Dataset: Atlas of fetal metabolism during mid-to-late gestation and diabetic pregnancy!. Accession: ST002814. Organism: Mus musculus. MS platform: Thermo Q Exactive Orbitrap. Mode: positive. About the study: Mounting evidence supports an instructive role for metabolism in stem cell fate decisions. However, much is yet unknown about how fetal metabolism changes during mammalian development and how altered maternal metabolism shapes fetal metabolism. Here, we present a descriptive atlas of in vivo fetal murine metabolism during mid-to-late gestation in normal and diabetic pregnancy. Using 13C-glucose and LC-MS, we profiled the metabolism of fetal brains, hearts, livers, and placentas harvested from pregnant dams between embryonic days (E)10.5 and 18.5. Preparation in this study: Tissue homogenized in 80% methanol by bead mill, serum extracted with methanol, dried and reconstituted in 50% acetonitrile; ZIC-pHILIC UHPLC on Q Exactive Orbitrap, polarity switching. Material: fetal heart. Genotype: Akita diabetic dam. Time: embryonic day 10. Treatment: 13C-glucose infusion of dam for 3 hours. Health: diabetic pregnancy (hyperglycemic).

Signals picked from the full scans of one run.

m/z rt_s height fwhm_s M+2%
154.072 299 1.8e5 35 -
140.034 299 1.5e5 44 -
187.108 299 1.2e5 32 -
118.093 299 1.2e5 32 -
104.053 299 1.2e5 25 -
176.128 299 1.1e5 41 -
193.095 299 1.0e5 59 -
134.076 299 9.1e4 19 -
152.047 299 8.6e4 230 -
118.097 299 8.4e4 31 -
220.154 299 5.3e4 28 -
445.165 299 5.1e4 72 -
140.046 299 5.0e4 38 -
251.196 299 4.8e4 19 -
141.066 299 4.5e4 38 -
248.192 299 3.9e4 28 -
131.053 299 3.7e4 35 -
254.123 299 3.3e4 38 -
184.064 299 3.1e4 22 -
307.044 299 2.9e4 19 -
365.207 299 2.8e4 98 -
119.055 299 2.2e4 19 -
203.128 299 2.1e4 19 -
361.146 302 1.5e5 32 -
134.100 302 1.4e5 16 -
162.113 302 1.1e5 38 -
218.102 302 1.0e5 41 -
134.112 302 9.5e4 22 -
134.133 302 9.3e4 28 -
150.037 302 7.7e4 25 -
150.107 302 4.7e4 25 -
134.126 302 4.0e4 22 -
132.081 302 3.4e4 56 -
267.109 302 3.2e4 31 -
151.055 302 3.1e4 22 -
259.165 302 2.9e4 56 -
495.188 302 2.8e4 25 -
178.071 302 2.5e4 34 -
239.149 302 1.8e4 50 -
227.079 305 1.2e5 19 -
134.112 305 1.1e5 28 -
134.159 305 1.0e5 28 -
319.115 305 8.8e4 34 -
243.053 305 5.7e4 19 -
133.071 305 3.4e4 28 -
150.033 305 2.5e4 16 -
186.124 305 2.4e4 47 -
159.092 305 2.4e4 19 -
127.050 305 2.4e4 22 -
113.035 305 2.3e4 13 -
341.097 305 2.2e4 25 -
118.054 308 1.3e5 25 -
98.097 308 7.3e4 31 -
146.060 308 6.7e4 31 -
229.155 308 6.6e4 34 -
227.064 308 4.4e4 19 -
113.046 308 4.2e4 28 -
159.076 308 4.1e4 44 -
144.081 308 4.0e4 28 -
187.181 308 3.5e4 16 -
551.184 308 2.7e4 25 -
416.185 312 1.3e5 25 -
491.217 312 1.2e5 44 -
134.122 312 8.5e4 22 -
119.016 312 6.3e4 25 -
134.138 312 6.1e4 31 -
136.043 312 5.2e4 22 -
106.050 312 5.0e4 28 -
150.083 312 2.4e4 25 -
315.158 315 2.2e5 81 -
213.123 315 1.3e5 78 -
134.100 315 1.2e5 19 -
473.206 315 1.0e5 41 -
301.011 315 8.9e4 40 -
86.061 315 5.8e4 193 -
339.059 315 5.7e4 28 -
260.149 315 3.6e4 69 -
272.125 315 2.9e4 41 -
133.072 315 2.8e4 13 -
342.202 315 2.4e4 135 -
248.113 315 2.4e4 75 -
501.201 315 2.0e4 25 -
156.102 315 1.9e4 63 -
180.160 315 1.9e4 72 -
194.048 318 2.2e5 31 -
205.082 318 1.9e5 28 -
275.102 318 5.6e4 28 -
512.099 318 4.5e4 37 -
217.155 318 4.2e4 38 -
187.072 318 3.9e4 62 -
428.081 318 3.7e4 12 -
538.096 318 3.5e4 43 -
410.124 318 2.8e4 12 -
483.120 318 2.5e4 16 -
201.020 321 1.9e5 22 -
201.087 321 1.2e5 50 -
322.052 321 9.6e4 28 -
527.053 321 7.4e4 31 -
390.133 321 7.1e4 28 -
212.136 321 6.9e4 34 -
266.123 321 5.6e4 34 -
336.088 321 5.2e4 16 -
287.015 321 4.2e4 28 -
394.093 321 4.1e4 13 -
121.040 321 3.8e4 25 -
236.149 321 3.4e4 25 -
274.106 321 3.2e4 34 -
308.091 321 3.1e4 44 -
425.043 321 3.0e4 16 -
539.103 321 2.9e4 13 -
206.067 321 2.5e4 236 -
224.186 321 2.4e4 252 -
155.107 321 2.3e4 25 -
645.107 324 2.4e5 31 -
185.165 324 2.1e5 28 -
226.074 324 1.9e5 28 -
232.095 324 1.9e5 22 -
160.061 324 1.8e5 28 -
339.095 324 1.7e5 19 -
201.045 324 1.7e5 22 -
501.057 324 1.6e5 28 -
201.128 324 1.5e5 22 -
439.054 324 1.5e5 25 -
244.093 324 1.4e5 28 -
412.140 324 1.4e5 25 -
212.087 324 1.3e5 37 -
443.054 324 1.2e5 16 -
246.110 324 1.0e5 22 -
261.144 324 9.8e4 34 -
469.050 324 8.5e4 22 -
408.087 324 8.5e4 22 -
130.159 324 8.1e4 28 -
212.176 324 7.9e4 69 -
201.040 324 7.7e4 28 -
487.060 324 7.5e4 19 -
509.043 324 7.3e4 31 -
244.075 324 7.1e4 25 -
634.169 324 6.5e4 28 -
382.093 324 6.5e4 28 -
212.112 324 5.3e4 47 -
642.153 324 5.2e4 28 -
609.128 324 5.1e4 12 -
201.034 324 5.0e4 12 -
313.176 324 4.9e4 268 -
320.110 324 4.8e4 22 -
201.073 324 4.6e4 16 -
630.114 324 4.4e4 25 -
439.184 324 4.3e4 16 -
180.087 324 4.2e4 28 -
461.035 324 3.6e4 34 -
420.198 324 2.9e4 41 -
420.126 324 2.8e4 22 -
214.082 324 2.8e4 12 -
238.128 324 2.7e4 81 -
217.082 324 2.6e4 28 -
168.069 324 2.4e4 63 -
406.182 324 2.4e4 35 -
236.113 324 2.4e4 53 -
418.164 324 2.3e4 19 -
214.127 324 2.0e4 28 -
316.985 324 1.7e4 31 -
431.065 327 2.3e5 28 -
348.142 327 2.2e5 25 -
631.111 327 2.1e5 25 -
119.071 327 2.0e5 28 -
212.062 327 1.8e5 40 -
212.085 327 1.6e5 44 -
212.129 327 1.6e5 31 -
157.061 327 1.3e5 28 -
204.087 327 1.2e5 37 -
101.060 327 9.0e4 28 -
82.989 327 8.9e4 25 -
282.120 327 8.7e4 28 -
167.045 327 8.3e4 28 -
165.031 327 7.2e4 28 -
839.135 327 6.8e4 22 -
444.138 327 6.6e4 25 -
639.090 327 6.6e4 25 -
430.068 327 6.6e4 25 -
360.105 327 6.2e4 19 -
483.046 327 6.1e4 22 -
383.217 327 6.0e4 215 -
295.129 327 5.6e4 31 -
183.042 327 5.5e4 25 -
212.053 327 5.2e4 35 -
450.096 327 5.1e4 37 -
447.039 327 4.1e4 21 -
661.080 327 4.1e4 25 -
184.072 327 4.0e4 31 -
512.147 327 4.0e4 25 -
816.221 327 3.8e4 28 -
861.116 327 3.7e4 25 -
212.079 327 3.5e4 22 -
823.156 327 3.0e4 19 -
374.138 327 3.0e4 15 -
213.112 327 2.7e4 34 -
230.102 327 2.6e4 63 -
186.076 327 2.5e4 37 -
346.126 327 2.2e4 22 -
215.139 327 2.1e4 41 -
